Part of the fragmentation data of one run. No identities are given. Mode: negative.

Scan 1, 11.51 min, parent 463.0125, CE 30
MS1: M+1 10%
vs over 70%: 217.0028
m 10 to 30%: 59.0138, 61.9883
w up to 10%: 57.0345, 73.0294, 87.0084, 97.0659, 99.0450, 112.9855, 113.0609, 141.0168, 174.9922, 218.0063, 283.2638, 297.1536, 298.1563, 299.0060, 299.2577, 325.3093, 381.3346

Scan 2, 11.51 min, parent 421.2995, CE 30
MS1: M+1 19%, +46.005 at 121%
vs over 70%: 283.2641
s 30 to 70%: 61.9883, 339.1995
m 10 to 30%: 59.0138, 284.2675, 340.2027
w up to 10%: 57.0344, 73.0295, 80.9651, 87.0087, 92.9278, 94.9249, 95.0500, 97.0658, 99.0452, 113.0609, 116.9726, 141.0166, 255.2329, 256.2357, 256.9931, 281.2491, 283.1949, 325.1852, 339.2888, 339.3271, 341.1936, 361.2685

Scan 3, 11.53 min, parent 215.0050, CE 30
vs over 70%: 59.0138
s 30 to 70%: 174.9923
m 10 to 30%: 154.9473
w up to 10%: 125.0961, 132.9819, 155.9462, 171.1031, 196.9937, 213.1497, 213.1860, 215.0087

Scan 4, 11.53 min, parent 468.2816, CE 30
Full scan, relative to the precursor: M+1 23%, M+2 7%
vs over 70%: 61.9883
s 30 to 70%: 59.0138
w up to 10%: 60.0172, 61.0180, 141.0170, 311.1682, 388.2799, 406.2888, 407.2852, 408.2880

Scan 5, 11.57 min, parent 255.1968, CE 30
vs over 70%: 255.1974
m 10 to 30%: 154.9474, 172.9577
w up to 10%: 59.0137, 87.0089, 97.0657, 171.1390, 173.0455, 196.9941, 236.9379, 253.2170

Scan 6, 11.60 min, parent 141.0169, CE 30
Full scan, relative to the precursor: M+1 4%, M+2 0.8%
vs over 70%: 59.0138
w up to 10%: 60.0172

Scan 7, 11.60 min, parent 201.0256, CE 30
vs over 70%: 59.0138
m 10 to 30%: 201.0254
w up to 10%: 60.0171, 61.9883, 87.0088, 113.0608, 125.0972, 139.1129, 155.1075, 157.0354, 158.0375, 159.0149, 174.9925, 199.1702

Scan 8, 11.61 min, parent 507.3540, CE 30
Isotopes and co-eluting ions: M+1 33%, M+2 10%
vs over 70%: 59.0138
m 10 to 30%: 61.9883
w up to 10%: 57.0345, 60.0171, 87.0089, 112.9856, 217.0040, 405.2859, 406.2891, 447.3330, 448.3360

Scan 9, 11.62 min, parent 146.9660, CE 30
vs over 70%: 61.9883
w up to 10%: 59.0138, 83.0502, 101.0607, 145.0502

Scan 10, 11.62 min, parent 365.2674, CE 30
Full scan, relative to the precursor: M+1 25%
vs over 70%: 283.2641
m 10 to 30%: 59.0127, 61.9872, 201.0254, 227.2015, 284.2676, 365.2686
w up to 10%: 57.0335, 59.0161, 61.9908, 87.0075, 96.9587, 97.0646, 113.0602, 118.9681, 119.9468, 124.9913, 141.0154, 174.9914, 202.0266, 202.9875, 203.0224, 207.0129, 217.0027, 228.2051, 269.2480, 282.9808, 283.1958

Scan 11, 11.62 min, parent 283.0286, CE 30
vs over 70%: 201.0254
s 30 to 70%: 59.0138
m 10 to 30%: 124.9912, 202.0269, 281.2487
w up to 10%: 118.9692, 157.0354, 202.9872, 203.0232, 217.0025, 239.2018

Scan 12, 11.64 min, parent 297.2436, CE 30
vs over 70%: 217.0028
s 30 to 70%: 59.0138
m 10 to 30%: 174.9924, 297.2434
w up to 10%: 63.0936, 87.0087, 154.9476, 183.0119, 184.0179

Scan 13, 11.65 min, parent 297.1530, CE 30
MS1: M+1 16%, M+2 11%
vs over 70%: 217.0028, 297.1528
s 30 to 70%: 59.0138
m 10 to 30%: 174.9923
w up to 10%: 63.0936, 87.0087, 154.9469, 183.0120, 184.0183

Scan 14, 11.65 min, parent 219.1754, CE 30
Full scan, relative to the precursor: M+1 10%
vs over 70%: 59.0138, 219.1752
s 30 to 70%: 61.9883, 174.9923
m 10 to 30%: 60.0171, 175.9957, 217.0029
w up to 10%: 61.0179, 132.9819, 176.9969, 178.9852

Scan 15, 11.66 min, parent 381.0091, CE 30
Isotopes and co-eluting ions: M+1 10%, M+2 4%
vs over 70%: 217.0028
m 10 to 30%: 59.0138, 174.9923
w up to 10%: 61.9883, 218.0062, 241.2168, 283.2640, 284.2681, 297.1529, 297.2436, 298.1559, 299.0067, 299.2589, 300.2618

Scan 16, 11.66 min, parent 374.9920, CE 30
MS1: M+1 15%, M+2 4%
vs over 70%: 217.0028
s 30 to 70%: 59.0138
m 10 to 30%: 174.9924
w up to 10%: 57.0345, 60.0171, 61.9883, 71.0138, 73.0294, 87.0087, 87.0450, 97.0658, 99.0454, 113.0608, 143.0712, 218.0062, 221.1541, 236.1053, 293.1769, 315.1805, 374.9917

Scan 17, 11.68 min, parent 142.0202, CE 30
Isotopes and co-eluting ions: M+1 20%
vs over 70%: 59.0138
w up to 10%: 60.0171, 61.9882

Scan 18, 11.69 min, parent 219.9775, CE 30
vs over 70%: 59.0138, 61.9883
m 10 to 30%: 60.0171, 175.9958, 178.9852
w up to 10%: 61.0180, 73.0293, 87.0452, 91.9165, 139.0079, 174.9919, 176.9864, 176.9979, 177.9671, 218.0063, 219.9776

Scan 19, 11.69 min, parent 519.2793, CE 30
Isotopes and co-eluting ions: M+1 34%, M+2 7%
vs over 70%: 112.9856
s 30 to 70%: 68.9957
m 10 to 30%: 59.0138, 61.9883
w up to 10%: 57.0345, 73.0294, 82.9540, 87.0087, 97.0658, 99.0450, 113.0608, 113.9890, 124.9914, 192.9585, 217.0027, 274.9622, 310.9610, 390.9938, 395.0172, 459.3279, 460.3309

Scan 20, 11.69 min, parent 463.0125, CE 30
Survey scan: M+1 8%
vs over 70%: 217.0028
s 30 to 70%: 59.0138, 61.9883
w up to 10%: 57.0345, 73.0294, 87.0086, 95.0501, 97.0660, 99.0454, 112.9857, 113.0608, 141.0168, 174.9924, 218.0065, 283.2637, 297.1524, 299.0062, 299.2581, 325.3111, 381.3340, 403.3179

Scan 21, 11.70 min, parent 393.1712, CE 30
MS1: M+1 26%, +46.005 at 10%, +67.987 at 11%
vs over 70%: 255.2328, 311.1685
s 30 to 70%: 61.9883
m 10 to 30%: 59.0138, 256.2364, 312.1717
w up to 10%: 57.0345, 60.0168, 71.0136, 73.0295, 87.0088, 96.9596, 97.0657, 113.0605, 170.9107, 183.0118, 227.2021, 255.1971, 294.9620, 297.2431, 310.9609, 311.2617, 311.2906, 312.9724, 313.1683, 325.1847, 352.9705, 391.2847

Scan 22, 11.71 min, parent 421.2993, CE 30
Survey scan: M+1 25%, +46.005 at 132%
vs over 70%: 283.2642
s 30 to 70%: 61.9883, 339.1997
m 10 to 30%: 59.0138, 284.2675, 340.2032
w up to 10%: 57.0345, 71.0137, 73.0294, 80.9652, 92.9280, 94.9248, 95.0499, 97.0660, 99.0451, 112.9855, 113.0608, 116.9722, 141.0166, 255.2333, 256.2349, 281.2487, 283.1955, 337.2365, 339.2891, 339.3269, 361.2708, 387.2012

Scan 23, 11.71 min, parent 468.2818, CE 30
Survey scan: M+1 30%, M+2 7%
vs over 70%: 61.9883
s 30 to 70%: 59.0138
w up to 10%: 60.0171, 61.0180, 112.9856, 141.0169, 311.1688, 325.1858, 406.2880, 407.2867, 408.2879

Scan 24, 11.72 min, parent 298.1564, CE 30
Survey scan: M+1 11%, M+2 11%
vs over 70%: 217.0028
s 30 to 70%: 59.0138
m 10 to 30%: 174.9923, 298.1561
w up to 10%: 87.0086, 183.0118, 184.0191, 218.0065

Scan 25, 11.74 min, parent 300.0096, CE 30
vs over 70%: 217.0028
s 30 to 70%: 59.0138
m 10 to 30%: 174.9923
w up to 10%: 60.0170, 61.9882, 73.0295, 87.0087, 87.0452, 113.0609, 175.9956, 218.0062, 219.0083, 219.9770, 239.0599, 257.7152, 298.1560, 298.2464, 298.2832

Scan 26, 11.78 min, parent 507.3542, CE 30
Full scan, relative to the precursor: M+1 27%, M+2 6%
vs over 70%: 59.0138
m 10 to 30%: 61.9883
w up to 10%: 57.0345, 60.0171, 87.0088, 97.0660, 112.9855, 405.2858, 406.2880, 447.3332, 448.3369

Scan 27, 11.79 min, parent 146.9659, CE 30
vs over 70%: 61.9883
w up to 10%: 59.0138, 83.0502, 145.0500

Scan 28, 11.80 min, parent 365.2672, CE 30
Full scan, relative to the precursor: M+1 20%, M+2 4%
vs over 70%: 283.2641
s 30 to 70%: 59.0138
m 10 to 30%: 61.9883, 201.0255, 227.2014, 284.2674, 365.2681
w up to 10%: 87.0081, 96.9595, 97.0652, 113.0602, 116.9725, 118.9695, 119.9470, 124.9912, 141.0170, 174.9916, 199.1700, 202.0270, 202.9873, 203.0234, 207.0117, 217.0028, 228.2045, 269.2483, 281.2480, 283.1950, 329.1605

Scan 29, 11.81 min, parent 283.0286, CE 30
vs over 70%: 201.0254
s 30 to 70%: 59.0138
m 10 to 30%: 124.9911, 202.0273, 281.2481
w up to 10%: 118.9693, 202.9875, 217.0030, 239.2015

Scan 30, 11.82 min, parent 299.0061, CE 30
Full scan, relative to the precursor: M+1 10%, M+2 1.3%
vs over 70%: 217.0028
s 30 to 70%: 59.0138, 297.1529
m 10 to 30%: 174.9923, 297.2435
w up to 10%: 60.0169, 87.0086, 175.9961, 183.0121, 218.0064, 281.2124, 297.2799

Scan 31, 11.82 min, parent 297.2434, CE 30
vs over 70%: 217.0028
s 30 to 70%: 59.0138
m 10 to 30%: 174.9923, 297.2433
w up to 10%: 61.9882, 87.0088, 183.0117

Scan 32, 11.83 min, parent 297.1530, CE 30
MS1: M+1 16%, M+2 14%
vs over 70%: 217.0028, 297.1528
s 30 to 70%: 59.0138
m 10 to 30%: 174.9923
w up to 10%: 61.9882, 87.0088, 154.9473, 183.0118, 184.0188

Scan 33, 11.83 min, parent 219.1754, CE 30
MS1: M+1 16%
vs over 70%: 59.0138, 219.1752
s 30 to 70%: 61.9883, 174.9923
m 10 to 30%: 60.0171, 217.0028
w up to 10%: 61.0179, 73.0294, 132.9817, 139.0078, 175.9958, 176.9877, 178.9852, 217.1086

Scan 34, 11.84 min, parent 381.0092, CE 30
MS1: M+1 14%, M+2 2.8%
vs over 70%: 217.0029
m 10 to 30%: 59.0138, 61.9883, 174.9924
w up to 10%: 218.0064, 241.2169, 283.2641, 284.2677, 297.1530, 297.2437, 298.1559, 299.0065, 299.2590, 300.2630

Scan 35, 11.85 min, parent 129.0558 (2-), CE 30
vs over 70%: 85.0295, 129.0557
s 30 to 70%: 61.9883, 98.9558, 111.0451
m 10 to 30%: 59.0138, 83.0502, 85.0658, 86.0248, 126.9872
w up to 10%: 57.0345, 58.0296, 60.0172, 68.9980, 69.0344, 71.0138, 72.9931, 79.9573, 81.9526, 84.0536, 86.0326, 87.0451, 87.0565, 88.0402, 98.9641, 126.9050, 126.9956, 127.0763

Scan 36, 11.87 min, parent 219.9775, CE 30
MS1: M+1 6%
vs over 70%: 59.0138, 61.9883
m 10 to 30%: 60.0172, 178.9852
w up to 10%: 61.0181, 73.0294, 87.0448, 112.9855, 139.0067, 174.9923, 175.9955, 176.9863, 176.9970, 177.9672, 218.0062, 219.9776

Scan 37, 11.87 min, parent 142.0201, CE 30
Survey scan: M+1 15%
vs over 70%: 59.0138
w up to 10%: 60.0171, 61.9883

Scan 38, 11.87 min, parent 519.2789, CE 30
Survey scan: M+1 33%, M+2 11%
vs over 70%: 112.9856
s 30 to 70%: 61.9883, 68.9957
m 10 to 30%: 59.0138
w up to 10%: 57.0345, 73.0295, 87.0086, 95.0503, 97.0658, 99.0451, 113.0608, 113.9889, 124.9914, 143.0716, 192.9588, 217.0031, 310.9611, 381.3737, 395.0178, 459.3286, 460.3308

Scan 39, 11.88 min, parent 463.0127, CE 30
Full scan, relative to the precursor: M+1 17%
vs over 70%: 217.0028
s 30 to 70%: 59.0138, 61.9883
w up to 10%: 57.0345, 68.9956, 73.0295, 87.0089, 95.0498, 97.0659, 99.0449, 111.0815, 112.9856, 113.0607, 124.9912, 141.0175, 143.0712, 174.9922, 218.0061, 283.2639, 286.0113, 297.1528, 299.0061, 299.2603, 325.3113, 381.3360, 381.3752, 382.3405, 403.3170

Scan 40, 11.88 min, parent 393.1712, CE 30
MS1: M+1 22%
vs over 70%: 255.2329, 311.1686
s 30 to 70%: 61.9883
m 10 to 30%: 59.0138, 256.2366, 312.1718
w up to 10%: 57.0345, 60.0169, 73.0292, 87.0086, 97.0659, 99.0448, 112.9852, 113.0609, 143.0710, 183.0121, 227.2016, 255.1974, 283.2639, 294.9627, 310.9604, 311.2949, 312.9724, 313.1666, 325.1839, 352.9700, 391.2334, 391.2849

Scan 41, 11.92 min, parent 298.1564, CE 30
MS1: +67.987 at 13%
vs over 70%: 217.0028
s 30 to 70%: 59.0138
m 10 to 30%: 174.9923, 298.1559
w up to 10%: 87.0087, 183.0116, 218.0065

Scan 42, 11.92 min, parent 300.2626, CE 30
vs over 70%: 217.0028
s 30 to 70%: 59.0138
m 10 to 30%: 174.9923, 300.2623
w up to 10%: 57.0344, 60.0170, 61.9883, 73.0294, 87.0087, 87.0451, 99.0452, 113.0607, 127.0763, 175.9958, 218.0063, 219.0060, 219.9776, 298.1562, 298.2460, 298.2825

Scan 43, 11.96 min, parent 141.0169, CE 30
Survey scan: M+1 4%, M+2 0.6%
vs over 70%: 59.0138
w up to 10%: 60.0171

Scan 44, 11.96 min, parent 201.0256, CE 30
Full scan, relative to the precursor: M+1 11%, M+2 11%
vs over 70%: 59.0138
m 10 to 30%: 201.0255
w up to 10%: 60.0171, 87.0087, 125.0970, 139.1130, 155.1074, 157.0355, 158.0374, 159.0148, 174.9916, 199.1701

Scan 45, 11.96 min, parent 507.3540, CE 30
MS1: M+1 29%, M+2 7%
vs over 70%: 59.0138
m 10 to 30%: 61.9883
w up to 10%: 57.0344, 60.0171, 87.0088, 99.0453, 112.9858, 124.9910, 201.0264, 405.2860, 406.2881, 447.3331, 448.3351

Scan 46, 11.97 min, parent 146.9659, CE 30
vs over 70%: 61.9883
w up to 10%: 59.0138, 83.0503, 145.0504

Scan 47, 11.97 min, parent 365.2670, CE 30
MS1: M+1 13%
vs over 70%: 283.2641
m 10 to 30%: 59.0128, 61.9873, 201.0254, 227.2014, 284.2677, 365.2686
w up to 10%: 57.0334, 59.0161, 61.9908, 96.9590, 99.0440, 113.0596, 116.9712, 118.9695, 119.9467, 124.9913, 141.0157, 202.0271, 202.9874, 203.0232, 207.0110, 217.0031, 228.2050, 269.2482, 281.2479, 283.1945, 297.1525

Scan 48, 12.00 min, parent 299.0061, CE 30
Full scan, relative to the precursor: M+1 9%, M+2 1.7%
vs over 70%: 217.0028
s 30 to 70%: 59.0138, 297.1528
m 10 to 30%: 174.9923, 297.2435
w up to 10%: 60.0171, 61.9882, 87.0087, 175.9954, 183.0125, 218.0062, 257.7146, 297.2798

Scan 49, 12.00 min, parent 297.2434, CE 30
vs over 70%: 217.0028
s 30 to 70%: 59.0138
m 10 to 30%: 174.9923, 297.2434
w up to 10%: 63.0934, 87.0087, 183.0117, 184.0188

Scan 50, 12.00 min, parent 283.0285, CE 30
vs over 70%: 201.0254
s 30 to 70%: 59.0138
m 10 to 30%: 202.0273, 281.2489
w up to 10%: 124.9916, 239.2017

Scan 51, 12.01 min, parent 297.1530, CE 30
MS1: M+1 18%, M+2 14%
vs over 70%: 217.0027, 297.1529
s 30 to 70%: 59.0138
m 10 to 30%: 174.9923
w up to 10%: 61.9881, 63.0934, 87.0086, 183.0117, 184.0177, 215.0924

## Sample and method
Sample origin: Homo sapiens
Acquired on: Thermo Q Exactive Orbitrap
This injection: treatment: placebo; material: blood serum; clinical group: healthy control; chromatography: Reversed phase; ACQUITY UPLC BEH C18 (50 x 2.1 mm, 1.7 µm); sample source: Blood serum
Dataset: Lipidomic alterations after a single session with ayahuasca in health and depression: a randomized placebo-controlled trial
